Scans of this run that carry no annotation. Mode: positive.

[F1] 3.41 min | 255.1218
* 231.0897 -- 2
* 197.0788 -- 2
* 180.0718 -- 16
* 179.0700 -- 100
* 139.0385 -- 3
* 122.0317 -- 3
* 121.0264 -- 43

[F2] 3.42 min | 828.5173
* 828.5179 -- 100
* 824.8836 -- 1
* 813.7338 -- 1
* 813.5043 -- 2
* 812.4871 -- 4
* 811.4928 -- 10
* 787.7481 -- 1
* 770.3428 -- 1
* 767.4595 -- 1
* 752.5963 -- 1
* 750.3476 -- 1
* 729.2894 -- 2
* 640.0985 -- 1
* 597.3005 -- 1
* 545.5735 -- 2
* 523.2206 -- 1
* 445.2492 -- 1
* 397.2434 -- 2
* 353.2249 -- 1
* 309.1872 -- 1
* 265.1613 -- 2
* 255.1039 -- 1
* 221.1395 -- 5
* 220.1246 -- 1
* 220.0731 -- 1
* 177.1140 -- 7
* 175.0940 -- 2
* 159.0629 -- 4
* 134.0901 -- 2
* 133.0841 -- 19
* 131.0693 -- 5
* 117.0898 -- 2
* 115.0775 -- 3
* 104.9909 -- 1
* 89.0586 -- 24
* 87.0424 -- 4

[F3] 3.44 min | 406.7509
* 405.1612 -- 4
* 397.2405 -- 3
* 369.0198 -- 6
* 353.2334 -- 4
* 297.1638 -- 4
* 290.1330 -- 3
* 283.1732 -- 4
* 265.1474 -- 4
* 243.1558 -- 5
* 227.9335 -- 3
* 221.1360 -- 15
* 200.1312 -- 5
* 199.1202 -- 11
* 180.0893 -- 3
* 177.1125 -- 66
* 175.0977 -- 7
* 164.1045 -- 6
* 156.0973 -- 3
* 155.1218 -- 3
* 155.0963 -- 43
* 146.0944 -- 19
* 135.0989 -- 3
* 134.0874 -- 3
* 133.0846 -- 91
* 131.0691 -- 3
* 124.0807 -- 11
* 120.0788 -- 3
* 111.0730 -- 5
* 107.0660 -- 5
* 102.0666 -- 33
* 90.0613 -- 5
* 89.0581 -- 100
* 86.0976 -- 3
* 80.0545 -- 19

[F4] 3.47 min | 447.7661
* 440.2534 -- 9
* 439.7537 -- 30
* 439.2516 -- 65
* 437.7765 -- 9
* 436.7710 -- 18
* 435.2183 -- 5
* 428.7661 -- 22
* 428.2648 -- 27
* 417.2432 -- 5
* 384.2400 -- 6
* 298.1684 -- 7
* 296.1970 -- 5
* 276.1565 -- 5
* 261.1290 -- 5
* 254.1418 -- 19
* 243.1513 -- 9
* 239.1462 -- 8
* 232.1299 -- 22
* 221.1394 -- 19
* 210.1158 -- 38
* 199.1254 -- 26
* 188.1046 -- 45
* 177.1104 -- 44
* 166.0891 -- 47
* 155.0990 -- 13
* 144.0781 -- 18
* 133.0853 -- 97
* 124.0802 -- 5
* 107.0658 -- 7
* 102.0661 -- 11
* 90.0613 -- 7
* 89.0586 -- 100

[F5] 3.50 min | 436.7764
* 436.7786 -- 6
* 434.2079 -- 6
* 428.7672 -- 8
* 428.2607 -- 21
* 350.1856 -- 7
* 327.1911 -- 9
* 309.1917 -- 6
* 277.1920 -- 9
* 276.1444 -- 8
* 265.1665 -- 16
* 250.1414 -- 8
* 243.1570 -- 22
* 239.1529 -- 11
* 221.1367 -- 55
* 212.1409 -- 7
* 208.1321 -- 10
* 199.1247 -- 23
* 188.1016 -- 14
* 178.1156 -- 7
* 177.1117 -- 60
* 176.8167 -- 6
* 175.0952 -- 10
* 166.0899 -- 26
* 155.0994 -- 37
* 153.0823 -- 5
* 146.0938 -- 10
* 144.0769 -- 9
* 134.0884 -- 9
* 133.0848 -- 88
* 124.0781 -- 8
* 117.0903 -- 10
* 103.0395 -- 36
* 102.0697 -- 7
* 89.0583 -- 100
* 87.0456 -- 6
* 80.0544 -- 21

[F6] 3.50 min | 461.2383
* 461.2384 -- 2
* 458.2343 -- 5
* 454.2383 -- 2
* 450.2695 -- 4
* 306.1883 -- 6
* 305.1903 -- 30
* 244.1177 -- 3
* 243.1535 -- 3
* 232.1351 -- 2
* 221.1403 -- 9
* 181.1035 -- 7
* 180.1014 -- 100
* 177.1105 -- 11
* 166.0882 -- 2
* 157.0588 -- 15
* 144.0736 -- 2
* 139.0485 -- 3
* 134.0894 -- 3
* 133.0862 -- 15
* 126.0889 -- 7
* 124.0796 -- 4
* 89.0590 -- 17
* 87.0429 -- 3

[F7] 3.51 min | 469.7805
* 467.8044 -- 7
* 462.2624 -- 6
* 461.7689 -- 16
* 461.2655 -- 61
* 459.2903 -- 7
* 458.7948 -- 22
* 451.2780 -- 12
* 450.7795 -- 7
* 450.2775 -- 16
* 439.2631 -- 10
* 298.1698 -- 7
* 276.1537 -- 17
* 265.1658 -- 7
* 254.1404 -- 30
* 251.0820 -- 6
* 243.1560 -- 13
* 239.1463 -- 7
* 233.0679 -- 7
* 232.1296 -- 17
* 222.1384 -- 6
* 221.1390 -- 29
* 210.1168 -- 40
* 199.1256 -- 15
* 188.1032 -- 41
* 178.1188 -- 9
* 177.1105 -- 66
* 166.0895 -- 39
* 144.0777 -- 21
* 133.0849 -- 93
* 131.0736 -- 8
* 117.0898 -- 7
* 89.0587 -- 100

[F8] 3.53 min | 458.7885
* 458.7851 -- 5
* 457.2403 -- 12
* 450.7767 -- 5
* 450.2778 -- 12
* 353.2186 -- 3
* 309.1887 -- 4
* 305.1835 -- 25
* 276.1562 -- 3
* 265.1658 -- 10
* 243.1495 -- 20
* 232.1288 -- 6
* 221.1372 -- 36
* 210.1183 -- 11
* 199.1249 -- 14
* 188.1014 -- 18
* 180.1010 -- 52
* 177.1111 -- 91
* 175.0920 -- 4
* 168.1070 -- 5
* 166.0898 -- 22
* 164.1023 -- 7
* 157.0563 -- 7
* 155.0988 -- 19
* 146.0934 -- 7
* 144.0758 -- 13
* 134.0871 -- 10
* 133.0847 -- 100
* 131.0656 -- 5
* 126.0918 -- 3
* 117.0892 -- 3
* 102.0682 -- 8
* 90.0617 -- 4
* 89.0582 -- 80
* 87.0431 -- 13
* 80.0533 -- 5

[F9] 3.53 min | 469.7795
* 462.2663 -- 9
* 461.7658 -- 14
* 461.2668 -- 58
* 459.7895 -- 7
* 458.7857 -- 21
* 450.7731 -- 15
* 450.2736 -- 25
* 298.6735 -- 6
* 283.1749 -- 7
* 276.1551 -- 10
* 265.1655 -- 10
* 254.1420 -- 22
* 243.1496 -- 19
* 239.1184 -- 8
* 233.1282 -- 8
* 232.1330 -- 24
* 221.1383 -- 24
* 210.1155 -- 39
* 199.1254 -- 21
* 188.1027 -- 47
* 178.1140 -- 6
* 177.1122 -- 47
* 166.0901 -- 23
* 155.0966 -- 7
* 144.0771 -- 21
* 133.0854 -- 86
* 124.0813 -- 6
* 90.0625 -- 12
* 89.0578 -- 100

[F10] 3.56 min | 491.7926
* 491.7909 -- 27
* 484.2812 -- 6
* 483.7811 -- 30
* 483.2770 -- 43
* 481.8030 -- 7
* 481.3075 -- 9
* 480.8013 -- 11
* 473.2825 -- 4
* 472.7870 -- 12
* 472.2951 -- 20
* 439.2560 -- 5
* 353.2207 -- 6
* 298.1660 -- 4
* 296.1831 -- 4
* 287.1769 -- 4
* 283.1751 -- 4
* 276.1549 -- 4
* 265.1647 -- 6
* 254.1461 -- 9
* 243.1487 -- 12
* 232.1289 -- 16
* 221.1396 -- 15
* 210.1160 -- 20
* 199.1219 -- 4
* 188.1042 -- 28
* 177.1112 -- 44
* 166.0892 -- 20
* 155.0921 -- 5
* 144.0763 -- 5
* 133.0848 -- 80
* 124.0806 -- 7
* 102.0664 -- 5
* 89.0588 -- 100

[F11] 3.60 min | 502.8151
* 502.8188 -- 6
* 501.2593 -- 17
* 494.7995 -- 7
* 494.3003 -- 12
* 441.2690 -- 3
* 397.2410 -- 3
* 353.2139 -- 4
* 309.1887 -- 5
* 283.1738 -- 5
* 276.1541 -- 4
* 265.1632 -- 6
* 243.1492 -- 10
* 239.1467 -- 3
* 232.1303 -- 9
* 221.1362 -- 24
* 219.1209 -- 4
* 210.1147 -- 10
* 199.1254 -- 17
* 188.1029 -- 15
* 178.1142 -- 4
* 177.1112 -- 60
* 175.0966 -- 3
* 166.0902 -- 18
* 155.0969 -- 5
* 146.0927 -- 7
* 144.0767 -- 16
* 134.0883 -- 11
* 133.0850 -- 100
* 131.0692 -- 3
* 117.0880 -- 4
* 102.0668 -- 3
* 90.0614 -- 3
* 89.0587 -- 77
* 87.0419 -- 8
* 80.0538 -- 4

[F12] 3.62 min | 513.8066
* 513.8083 -- 14
* 511.1769 -- 12
* 506.3013 -- 14
* 505.7988 -- 23
* 505.2966 -- 27
* 503.3191 -- 17
* 502.8223 -- 24
* 494.3047 -- 10
* 327.2077 -- 5
* 309.1873 -- 6
* 298.1716 -- 10
* 295.6927 -- 5
* 287.1695 -- 8
* 276.1587 -- 10
* 254.1437 -- 17
* 243.1507 -- 8
* 232.1297 -- 34
* 221.1387 -- 23
* 210.1159 -- 22
* 199.1249 -- 22
* 188.1009 -- 29
* 177.1131 -- 53
* 175.0941 -- 6
* 166.0878 -- 19
* 155.0991 -- 10
* 144.0773 -- 23
* 134.0873 -- 8
* 133.0850 -- 63
* 117.0866 -- 8
* 107.0719 -- 11
* 103.0365 -- 6
* 90.0649 -- 5
* 89.0593 -- 100
* 87.0419 -- 10
* 80.0553 -- 9

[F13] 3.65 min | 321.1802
* 321.1814 -- 70
* 304.1723 -- 11
* 303.1676 -- 50
* 303.1145 -- 3
* 294.1866 -- 4
* 293.1849 -- 28
* 279.0449 -- 3
* 276.1537 -- 3
* 275.1746 -- 26
* 263.1521 -- 3
* 262.1575 -- 3
* 261.1594 -- 14
* 233.1684 -- 6
* 197.0984 -- 5
* 197.0655 -- 3
* 196.1944 -- 3
* 196.0959 -- 44
* 179.0873 -- 10
* 178.0848 -- 64
* 169.1048 -- 12
* 168.1010 -- 100
* 167.0931 -- 3
* 151.0952 -- 7
* 151.0752 -- 3
* 150.0902 -- 65
* 138.0890 -- 3
* 137.0800 -- 6
* 136.0749 -- 44
* 135.0889 -- 3
* 134.0940 -- 4
* 127.0917 -- 5
* 126.0900 -- 41
* 122.0955 -- 6
* 108.0789 -- 27
* 105.0652 -- 3
* 83.0845 -- 11

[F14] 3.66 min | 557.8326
* 557.8301 -- 88
* 555.8511 -- 15
* 555.3636 -- 10
* 550.3278 -- 15
* 549.8187 -- 36
* 549.3205 -- 65
* 547.8411 -- 12
* 547.3405 -- 28
* 546.8450 -- 25
* 538.3265 -- 15
* 527.3166 -- 6
* 525.2964 -- 6
* 342.2039 -- 7
* 309.1907 -- 13
* 298.1690 -- 11
* 276.1585 -- 8
* 254.1430 -- 25
* 232.1286 -- 15
* 221.1384 -- 20
* 210.1127 -- 8
* 199.1220 -- 9
* 188.1033 -- 21
* 177.1127 -- 52
* 175.0988 -- 6
* 166.0902 -- 12
* 146.0936 -- 6
* 144.0757 -- 29
* 134.0869 -- 6
* 133.0848 -- 91
* 131.0749 -- 8
* 102.0639 -- 6
* 89.0587 -- 100

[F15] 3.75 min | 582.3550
* 580.8507 -- 4
* 580.3511 -- 5
* 579.8444 -- 6
* 572.3473 -- 3
* 571.3312 -- 6
* 397.2477 -- 4
* 363.7276 -- 3
* 353.2125 -- 3
* 327.2022 -- 4
* 265.1649 -- 20
* 254.1429 -- 5
* 244.1557 -- 4
* 243.1520 -- 25
* 221.1369 -- 41
* 219.1227 -- 5
* 199.1267 -- 19
* 193.0487 -- 4
* 190.1187 -- 5
* 178.1147 -- 3
* 177.1124 -- 68
* 175.0959 -- 6
* 168.1077 -- 6
* 164.1037 -- 3
* 155.0998 -- 14
* 146.0946 -- 6
* 134.0890 -- 5
* 133.0849 -- 100
* 133.0616 -- 3
* 131.0726 -- 7
* 124.0796 -- 12
* 107.0713 -- 5
* 102.0663 -- 10
* 90.0613 -- 4
* 89.0582 -- 67
* 87.0434 -- 14
* 80.0535 -- 7

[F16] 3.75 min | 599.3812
* 599.3802 -- 97
* 596.8095 -- 13
* 593.8483 -- 20
* 593.8157 -- 12
* 593.3454 -- 63
* 593.2975 -- 12
* 592.3800 -- 11
* 591.8699 -- 25
* 591.3683 -- 47
* 590.8677 -- 67
* 582.8558 -- 15
* 571.3278 -- 10
* 510.2559 -- 9
* 327.2045 -- 10
* 310.1980 -- 11
* 295.6884 -- 13
* 274.9102 -- 11
* 265.1665 -- 23
* 254.1458 -- 22
* 243.1196 -- 9
* 239.1203 -- 12
* 235.1153 -- 10
* 232.1308 -- 26
* 222.1176 -- 12
* 221.1395 -- 16
* 210.1145 -- 34
* 188.1001 -- 10
* 177.1118 -- 74
* 166.0909 -- 21
* 155.0964 -- 28
* 133.0863 -- 100
* 103.0373 -- 17
* 90.0623 -- 20
* 89.0582 -- 100
* 80.0538 -- 13

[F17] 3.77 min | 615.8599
* 615.8627 -- 4
* 613.8895 -- 4
* 613.3900 -- 5
* 613.3425 -- 5
* 612.8781 -- 16
* 604.3665 -- 6
* 590.8772 -- 4
* 529.3376 -- 4
* 327.2021 -- 6
* 320.1838 -- 4
* 295.6905 -- 5
* 276.1526 -- 9
* 274.1702 -- 4
* 265.1638 -- 9
* 254.1427 -- 20
* 245.9358 -- 6
* 243.1521 -- 9
* 232.1258 -- 10
* 230.1469 -- 4
* 221.1376 -- 18
* 210.1167 -- 12
* 208.1269 -- 4
* 199.1235 -- 13
* 188.1016 -- 7
* 178.1162 -- 6
* 177.1121 -- 44
* 166.0899 -- 19
* 155.0991 -- 14
* 144.0758 -- 5
* 134.0887 -- 10
* 133.0850 -- 100
* 131.0684 -- 7
* 102.0670 -- 5
* 90.0616 -- 4
* 89.0585 -- 76
* 87.0424 -- 13

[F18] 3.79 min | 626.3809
* 624.3726 -- 10
* 624.0322 -- 29
* 623.8732 -- 11
* 623.3472 -- 2
* 623.0321 -- 100
* 622.0287 -- 5
* 615.8579 -- 4
* 615.3594 -- 8
* 541.0101 -- 4
* 485.2991 -- 2
* 478.9917 -- 2
* 397.2417 -- 2
* 394.9713 -- 2
* 353.2210 -- 2
* 351.9601 -- 3
* 309.1869 -- 3
* 287.1806 -- 3
* 265.1654 -- 7
* 247.9346 -- 2
* 243.1504 -- 10
* 232.1275 -- 2
* 221.1395 -- 15
* 199.1247 -- 8
* 178.1161 -- 2
* 177.1121 -- 29
* 168.1038 -- 3
* 155.0983 -- 6
* 146.0932 -- 3
* 134.0906 -- 3
* 133.0851 -- 42
* 131.0691 -- 5
* 124.0790 -- 7
* 103.0377 -- 3
* 102.0685 -- 4
* 89.0589 -- 31
* 87.0423 -- 8

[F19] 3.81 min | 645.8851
* 645.8843 -- 100
* 644.0126 -- 20
* 643.9133 -- 33
* 643.4074 -- 49
* 638.3810 -- 7
* 637.8731 -- 20
* 637.3708 -- 24
* 635.8999 -- 6
* 635.4006 -- 21
* 634.8933 -- 24
* 569.3175 -- 6
* 492.8088 -- 5
* 481.2410 -- 5
* 353.2194 -- 7
* 345.1564 -- 7
* 265.1660 -- 5
* 254.1411 -- 6
* 243.1512 -- 14
* 221.1343 -- 14
* 210.1139 -- 8
* 199.1270 -- 11
* 188.1006 -- 7
* 177.1114 -- 44
* 175.0954 -- 11
* 166.0905 -- 6
* 155.0994 -- 23
* 144.0786 -- 6
* 134.0865 -- 6
* 133.0857 -- 80
* 117.0915 -- 6
* 103.0396 -- 8
* 90.0631 -- 7
* 89.0580 -- 62
* 87.0425 -- 20
* 80.0541 -- 16

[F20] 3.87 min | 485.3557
* 483.2601 -- 8
* 482.2639 -- 8
* 468.2815 -- 3
* 467.2473 -- 3
* 391.1783 -- 3
* 342.2051 -- 3
* 296.1254 -- 3
* 280.1592 -- 4
* 255.1747 -- 11
* 254.1708 -- 100
* 248.0858 -- 3
* 234.1279 -- 3
* 221.1414 -- 6
* 221.1022 -- 5
* 210.1151 -- 5
* 189.1080 -- 3
* 188.1205 -- 3
* 188.0980 -- 5
* 177.1123 -- 13
* 170.1063 -- 3
* 166.0897 -- 16
* 144.0792 -- 5
* 133.0850 -- 7
* 131.0674 -- 3
* 124.0805 -- 5
* 122.0588 -- 3
* 115.0714 -- 5
* 89.0581 -- 14
* 87.0412 -- 3

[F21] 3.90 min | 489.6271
* 287.1679 -- 8
* 283.1758 -- 8
* 276.1580 -- 7
* 243.1505 -- 26
* 235.7900 -- 10
* 232.1298 -- 20
* 222.1371 -- 9
* 221.1420 -- 25
* 210.1183 -- 27
* 206.7782 -- 8
* 199.1236 -- 24
* 192.1032 -- 10
* 188.1001 -- 19
* 177.1105 -- 55
* 175.0881 -- 8
* 168.1086 -- 9
* 166.0888 -- 49
* 155.0971 -- 17
* 144.0784 -- 18
* 133.0854 -- 81
* 124.0772 -- 16
* 111.0733 -- 9
* 102.0685 -- 25
* 99.9869 -- 9
* 89.0580 -- 100

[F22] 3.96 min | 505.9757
* 309.1891 -- 4
* 283.1790 -- 4
* 271.1345 -- 3
* 265.1667 -- 8
* 254.1432 -- 4
* 250.8056 -- 4
* 243.1538 -- 6
* 232.1357 -- 3
* 221.1360 -- 13
* 219.1253 -- 6
* 210.1144 -- 3
* 199.1239 -- 23
* 190.1154 -- 3
* 188.1042 -- 7
* 180.0988 -- 4
* 178.1157 -- 8
* 177.1117 -- 79
* 175.0953 -- 6
* 173.0759 -- 3
* 168.1074 -- 18
* 164.1023 -- 7
* 161.1180 -- 3
* 155.0989 -- 41
* 146.0930 -- 22
* 134.0883 -- 4
* 133.0848 -- 100
* 131.0712 -- 7
* 124.0797 -- 46
* 117.0911 -- 4
* 111.0723 -- 6
* 107.0700 -- 3
* 102.0682 -- 25
* 90.0624 -- 7
* 89.0589 -- 74
* 87.0425 -- 13
* 80.0541 -- 12

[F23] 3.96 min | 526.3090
* 520.6294 -- 5
* 415.2483 -- 5
* 393.2069 -- 7
* 384.2492 -- 5
* 309.1950 -- 9
* 298.1762 -- 4
* 276.1592 -- 4
* 265.1618 -- 15
* 254.1426 -- 14
* 243.1483 -- 10
* 232.1276 -- 10
* 221.1393 -- 18
* 212.1385 -- 5
* 210.1146 -- 10
* 208.1418 -- 7
* 199.1244 -- 20
* 188.1028 -- 12
* 178.1161 -- 5
* 177.1124 -- 54
* 175.0887 -- 5
* 168.1051 -- 5
* 166.0904 -- 22
* 165.8412 -- 5
* 155.0987 -- 26
* 146.0931 -- 16
* 144.0752 -- 17
* 134.0928 -- 6
* 133.0847 -- 100
* 131.0661 -- 10
* 124.0800 -- 23
* 117.0902 -- 9
* 111.0755 -- 6
* 102.0672 -- 14
* 89.0582 -- 78
* 87.0452 -- 9
* 80.0531 -- 11

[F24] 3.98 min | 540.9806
* 540.9765 -- 13
* 535.6438 -- 11
* 535.3070 -- 21
* 523.2783 -- 11
* 441.2628 -- 12
* 397.2394 -- 9
* 353.2060 -- 13
* 327.2057 -- 11
* 321.8425 -- 10
* 309.1909 -- 11
* 287.1718 -- 13
* 277.0887 -- 10
* 276.1579 -- 13
* 273.1626 -- 12
* 254.1394 -- 9
* 243.1469 -- 9
* 235.7953 -- 11
* 232.1299 -- 25
* 221.1384 -- 35
* 210.1161 -- 42
* 199.1228 -- 34
* 188.1026 -- 38
* 177.1120 -- 60
* 166.0901 -- 33
* 144.0766 -- 38
* 134.0882 -- 18
* 133.0863 -- 100
* 131.0739 -- 10
* 124.0789 -- 21
* 117.0870 -- 13
* 89.0586 -- 93
* 87.0419 -- 14
* 80.0520 -- 18

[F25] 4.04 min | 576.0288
* 572.3334 -- 5
* 441.2651 -- 5
* 438.2333 -- 8
* 327.2034 -- 7
* 313.8348 -- 6
* 309.1694 -- 5
* 298.1629 -- 6
* 295.1889 -- 6
* 293.1696 -- 6
* 287.6873 -- 6
* 276.1562 -- 5
* 265.1650 -- 10
* 252.2072 -- 6
* 243.1565 -- 13
* 232.1286 -- 8
* 221.1385 -- 21
* 219.1243 -- 5
* 210.1182 -- 10
* 199.1261 -- 7
* 188.1032 -- 14
* 178.1146 -- 8
* 177.1097 -- 52
* 175.0970 -- 17
* 166.0882 -- 25
* 155.0978 -- 7
* 147.0649 -- 8
* 146.0918 -- 7
* 144.0784 -- 10
* 134.0887 -- 6
* 133.0853 -- 91
* 124.0814 -- 10
* 117.0872 -- 11
* 110.1026 -- 6
* 102.0660 -- 17
* 89.0581 -- 100
* 80.0545 -- 12

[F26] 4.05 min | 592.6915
* 569.3214 -- 6
* 466.7411 -- 7
* 466.2311 -- 7
* 415.7396 -- 6
* 403.2044 -- 6
* 375.1933 -- 6
* 338.1661 -- 6
* 309.1920 -- 7
* 301.8547 -- 9
* 300.1931 -- 10
* 298.1637 -- 6
* 271.1743 -- 8
* 254.1405 -- 21
* 243.1589 -- 9
* 233.0724 -- 9
* 232.1265 -- 21
* 221.1365 -- 45
* 210.1180 -- 17
* 209.7975 -- 9
* 199.1256 -- 26
* 195.0953 -- 8
* 188.0990 -- 19
* 177.1123 -- 50
* 175.0970 -- 7
* 174.8040 -- 6
* 168.1090 -- 8
* 166.0895 -- 53
* 155.0935 -- 9
* 144.0759 -- 12
* 134.0890 -- 9
* 133.0846 -- 100
* 124.0814 -- 20
* 117.0935 -- 15
* 89.0583 -- 92
* 87.0414 -- 20
* 80.0531 -- 17

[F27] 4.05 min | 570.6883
* 567.3505 -- 11
* 562.6359 -- 9
* 548.1229 -- 9
* 546.7937 -- 11
* 532.3055 -- 11
* 488.3423 -- 9
* 467.1790 -- 9
* 459.2722 -- 11
* 381.2159 -- 11
* 375.2150 -- 9
* 357.0262 -- 14
* 274.1790 -- 9
* 266.1670 -- 11
* 254.1418 -- 10
* 253.1357 -- 16
* 243.1503 -- 9
* 232.1277 -- 9
* 223.1187 -- 10
* 221.1397 -- 49
* 210.1160 -- 17
* 199.1281 -- 21
* 189.1063 -- 18
* 177.1087 -- 70
* 174.2093 -- 9
* 166.0871 -- 15
* 155.0995 -- 14
* 152.0507 -- 9
* 146.0943 -- 16
* 144.0767 -- 37
* 133.0831 -- 78
* 125.0598 -- 11
* 124.0748 -- 9
* 103.0365 -- 9
* 102.0656 -- 18
* 98.0650 -- 11
* 89.0581 -- 100

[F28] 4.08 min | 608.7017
* 607.0307 -- 5
* 377.2293 -- 5
* 375.1995 -- 5
* 371.2200 -- 4
* 358.1737 -- 5
* 353.2108 -- 5
* 319.1624 -- 7
* 309.1867 -- 10
* 303.1651 -- 7
* 298.1584 -- 6
* 287.1701 -- 6
* 280.1743 -- 4
* 265.1472 -- 12
* 243.1450 -- 11
* 221.1385 -- 50
* 220.1204 -- 5
* 212.1281 -- 5
* 210.1115 -- 5
* 199.1244 -- 31
* 190.1216 -- 13
* 186.1122 -- 7
* 177.1109 -- 62
* 175.1007 -- 5
* 168.1081 -- 6
* 164.1043 -- 10
* 155.0977 -- 21
* 151.0994 -- 5
* 146.0925 -- 15
* 144.0765 -- 16
* 133.0844 -- 100
* 124.0799 -- 30
* 117.0927 -- 5
* 102.0656 -- 11
* 89.0580 -- 40
* 87.0429 -- 8
* 80.0535 -- 13

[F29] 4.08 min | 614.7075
* 612.7072 -- 11
* 611.3086 -- 9
* 609.0066 -- 10
* 608.0211 -- 9
* 503.3465 -- 11
* 439.2572 -- 10
* 303.1427 -- 12
* 296.1941 -- 8
* 295.6912 -- 12
* 287.1788 -- 10
* 283.1723 -- 10
* 274.1748 -- 9
* 265.1635 -- 16
* 243.1537 -- 25
* 223.1550 -- 8
* 221.1383 -- 35
* 221.1117 -- 10
* 212.1313 -- 17
* 210.1170 -- 20
* 199.1227 -- 19
* 190.1213 -- 28
* 178.1101 -- 19
* 177.1113 -- 100
* 166.0889 -- 30
* 146.0901 -- 19
* 144.0744 -- 9
* 133.0844 -- 97
* 132.0761 -- 14
* 131.0697 -- 11
* 124.0789 -- 27
* 102.0659 -- 19
* 89.0581 -- 80
* 87.0446 -- 11
* 80.0541 -- 14

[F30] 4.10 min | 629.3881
* 627.3346 -- 7
* 623.3590 -- 9
* 622.0450 -- 7
* 442.1825 -- 6
* 437.2789 -- 9
* 387.2154 -- 6
* 340.1520 -- 8
* 314.8722 -- 9
* 309.1943 -- 12
* 285.1659 -- 7
* 277.1038 -- 7
* 276.1560 -- 15
* 265.1663 -- 24
* 257.8235 -- 7
* 243.1476 -- 18
* 232.1282 -- 8
* 230.1295 -- 7
* 221.1394 -- 35
* 210.1167 -- 24
* 199.1226 -- 19
* 188.1015 -- 18
* 180.1025 -- 7
* 177.1113 -- 68
* 175.0936 -- 9
* 166.0887 -- 20
* 149.1020 -- 6
* 147.0985 -- 7
* 146.0926 -- 18
* 144.0747 -- 17
* 133.0858 -- 100
* 124.0803 -- 8
* 117.0902 -- 8
* 102.0672 -- 18
* 89.0579 -- 55
* 87.0423 -- 12
* 80.0512 -- 7

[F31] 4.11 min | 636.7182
* 620.9760 -- 7
* 353.2036 -- 7
* 347.1930 -- 7
* 340.7115 -- 9
* 302.1783 -- 9
* 291.8603 -- 7
* 283.1772 -- 10
* 265.8150 -- 8
* 265.1697 -- 32
* 265.1244 -- 8
* 262.0844 -- 8
* 254.1420 -- 8
* 250.8060 -- 8
* 242.1451 -- 8
* 232.1240 -- 10
* 221.1352 -- 46
* 219.1171 -- 7
* 210.1214 -- 16
* 201.0995 -- 8
* 199.1177 -- 18
* 189.1069 -- 12
* 188.1048 -- 20
* 177.1118 -- 62
* 175.0976 -- 9
* 168.1071 -- 11
* 166.0906 -- 24
* 164.1017 -- 14
* 155.0984 -- 11
* 144.0766 -- 11
* 134.0873 -- 10
* 133.0846 -- 100
* 124.0841 -- 17
* 113.0601 -- 7
* 102.0671 -- 22
* 89.0582 -- 41
* 87.0411 -- 19

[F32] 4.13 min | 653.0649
* 651.3193 -- 9
* 622.0681 -- 8
* 617.3525 -- 9
* 531.6864 -- 9
* 509.2233 -- 8
* 441.2736 -- 11
* 353.2311 -- 8
* 286.1779 -- 9
* 283.1834 -- 10
* 274.1890 -- 11
* 265.1646 -- 22
* 251.1574 -- 9
* 243.1519 -- 14
* 223.8834 -- 10
* 223.1483 -- 13
* 221.1387 -- 44
* 208.1352 -- 13
* 207.7838 -- 9
* 199.1275 -- 21
* 193.1101 -- 9
* 190.1215 -- 13
* 178.1130 -- 23
* 177.1123 -- 84
* 175.0940 -- 15
* 168.1066 -- 18
* 166.0949 -- 10
* 164.9166 -- 8
* 164.1050 -- 13
* 155.0964 -- 22
* 134.0876 -- 9
* 133.0851 -- 100
* 131.0674 -- 33
* 124.0800 -- 27
* 102.0657 -- 10
* 89.0584 -- 73
* 80.0550 -- 17

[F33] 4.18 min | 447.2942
* 447.2935 -- 100
* 441.8421 -- 2
* 431.3361 -- 5
* 431.3256 -- 4
* 430.3309 -- 18
* 429.2466 -- 2
* 428.3178 -- 3
* 415.9754 -- 3
* 411.1559 -- 5
* 369.0367 -- 3
* 367.2379 -- 2
* 344.0837 -- 3
* 335.2180 -- 2
* 323.1291 -- 3
* 315.1663 -- 3
* 315.1370 -- 3
* 312.0944 -- 3
* 309.9543 -- 2
* 293.2101 -- 3
* 280.1463 -- 3
* 275.1459 -- 2
* 273.2236 -- 3
* 269.1010 -- 2
* 252.0812 -- 2
* 237.1726 -- 2
* 223.0457 -- 3
* 219.1208 -- 2
* 218.1331 -- 2
* 203.0204 -- 3
* 179.0221 -- 3
* 161.1250 -- 2
* 142.0872 -- 4
* 133.0890 -- 7
* 128.0736 -- 2
* 121.1018 -- 3
* 110.0586 -- 2

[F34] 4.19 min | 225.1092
* 225.1073 -- 100
* 221.0260 -- 9
* 210.0065 -- 13
* 203.1405 -- 7
* 203.0149 -- 14
* 180.0166 -- 10
* 177.0838 -- 9
* 149.1373 -- 10
* 141.0219 -- 8
* 139.0513 -- 6
* 124.0726 -- 5
* 122.1099 -- 6
* 93.0688 -- 6
* 89.0606 -- 7
* 81.0674 -- 8

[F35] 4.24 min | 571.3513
* 569.5905 -- 9
* 569.3131 -- 19
* 551.2983 -- 9
* 514.8414 -- 9
* 481.2513 -- 11
* 459.9630 -- 8
* 417.2317 -- 9
* 394.7306 -- 8
* 309.1908 -- 13
* 265.1554 -- 13
* 256.1531 -- 15
* 254.1399 -- 11
* 243.2175 -- 9
* 243.1430 -- 14
* 233.7876 -- 8
* 233.0726 -- 8
* 221.1419 -- 24
* 210.1198 -- 8
* 199.1275 -- 10
* 188.1027 -- 28
* 178.1168 -- 17
* 177.1101 -- 66
* 166.0895 -- 20
* 155.0971 -- 38
* 146.0937 -- 40
* 144.0777 -- 11
* 140.9787 -- 9
* 133.0852 -- 64
* 131.0688 -- 8
* 124.0790 -- 49
* 111.0724 -- 11
* 111.0460 -- 10
* 102.0665 -- 37
* 89.0592 -- 100
* 87.0486 -- 14
* 80.0523 -- 19

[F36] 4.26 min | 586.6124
* 558.0250 -- 9
* 397.2378 -- 6
* 372.1183 -- 5
* 320.6809 -- 5
* 309.0302 -- 5
* 300.1926 -- 11
* 294.8305 -- 6
* 271.1422 -- 5
* 265.1627 -- 6
* 264.2731 -- 6
* 245.9464 -- 6
* 244.1599 -- 6
* 243.1534 -- 6
* 230.0058 -- 5
* 221.1384 -- 27
* 207.7868 -- 5
* 199.1220 -- 20
* 188.1050 -- 16
* 185.7845 -- 5
* 177.1104 -- 55
* 168.1071 -- 35
* 166.0911 -- 6
* 155.0961 -- 19
* 147.0643 -- 6
* 146.0881 -- 6
* 144.0769 -- 24
* 133.0850 -- 100
* 124.0802 -- 49
* 117.0907 -- 5
* 115.0730 -- 6
* 113.0588 -- 8
* 102.0662 -- 37
* 91.0622 -- 5
* 89.0579 -- 56
* 87.0425 -- 15
* 80.0532 -- 10

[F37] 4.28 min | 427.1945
* 427.1934 -- 100
* 425.3065 -- 8
* 425.2645 -- 6
* 425.2170 -- 4
* 397.2176 -- 5
* 387.1833 -- 6
* 384.1619 -- 5
* 383.2459 -- 4
* 381.3304 -- 5
* 371.2201 -- 4
* 367.1752 -- 8
* 367.1496 -- 4
* 353.2492 -- 5
* 339.2239 -- 4
* 316.1459 -- 7
* 306.1675 -- 6
* 299.2081 -- 7
* 282.1258 -- 4
* 276.9863 -- 4
* 263.1647 -- 6
* 260.1581 -- 4
* 243.1297 -- 5
* 235.0984 -- 4
* 213.0541 -- 4
* 209.0690 -- 4
* 207.0561 -- 5
* 199.1245 -- 5
* 197.1364 -- 5
* 197.1141 -- 4
* 192.1432 -- 7
* 165.1263 -- 9
* 138.0643 -- 4
* 119.0835 -- 8
* 117.0883 -- 7
* 105.0741 -- 8
* 93.0681 -- 4

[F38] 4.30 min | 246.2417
* 246.2434 -- 100
* 241.9715 -- 6
* 239.0325 -- 4
* 228.2303 -- 9
* 221.0458 -- 5
* 205.0107 -- 5
* 184.2104 -- 4
* 138.0977 -- 5
* 124.0842 -- 11

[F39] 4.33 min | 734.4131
* 734.4144 -- 100
* 732.4136 -- 12
* 698.3947 -- 7
* 691.4217 -- 32
* 690.4343 -- 34
* 623.3820 -- 12
* 622.3664 -- 16
* 621.3660 -- 51
* 522.6622 -- 9
* 496.2832 -- 23
* 491.3053 -- 7
* 442.2253 -- 13
* 399.2546 -- 9
* 398.2375 -- 18
* 386.2449 -- 12
* 372.2236 -- 9
* 372.1929 -- 7
* 371.1901 -- 12
* 317.1464 -- 11
* 299.1318 -- 17
* 291.1693 -- 8
* 273.1591 -- 20
* 247.1453 -- 30
* 246.1434 -- 9
* 244.1390 -- 10
* 243.1480 -- 10
* 230.1126 -- 12
* 220.1348 -- 24
* 206.1177 -- 13
* 204.1019 -- 19
* 202.1611 -- 6
* 192.0933 -- 6
* 180.0991 -- 20
* 170.0968 -- 11
* 169.1098 -- 7
* 124.0799 -- 7

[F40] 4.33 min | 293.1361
* 293.1363 -- 100
* 277.2173 -- 11
* 277.1554 -- 6
* 274.2212 -- 8
* 269.1844 -- 6
* 252.1524 -- 5
* 246.0695 -- 6
* 238.0303 -- 5
* 235.1200 -- 5
* 234.1189 -- 13
* 233.1174 -- 26
* 233.0792 -- 6
* 224.1534 -- 6
* 218.1130 -- 6
* 195.0420 -- 7
* 185.9911 -- 4
* 184.8680 -- 5
* 172.9596 -- 10
* 164.1064 -- 9
* 160.1214 -- 6
* 153.1193 -- 7
* 151.1163 -- 12
* 144.8705 -- 4
* 125.0917 -- 8
* 105.0740 -- 6
* 99.0789 -- 8
* 98.9723 -- 6
* 85.0639 -- 5
* 81.0672 -- 5

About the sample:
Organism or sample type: Homo sapiens
Acquired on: maXis impact HD
Preparation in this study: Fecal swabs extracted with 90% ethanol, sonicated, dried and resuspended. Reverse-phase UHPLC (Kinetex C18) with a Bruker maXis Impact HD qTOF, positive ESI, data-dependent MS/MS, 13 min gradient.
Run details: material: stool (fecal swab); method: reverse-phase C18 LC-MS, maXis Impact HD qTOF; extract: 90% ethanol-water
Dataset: American Gut Phase 1 - Metabolomics
Keywords: human, stool, fecal, metabolome
Accession: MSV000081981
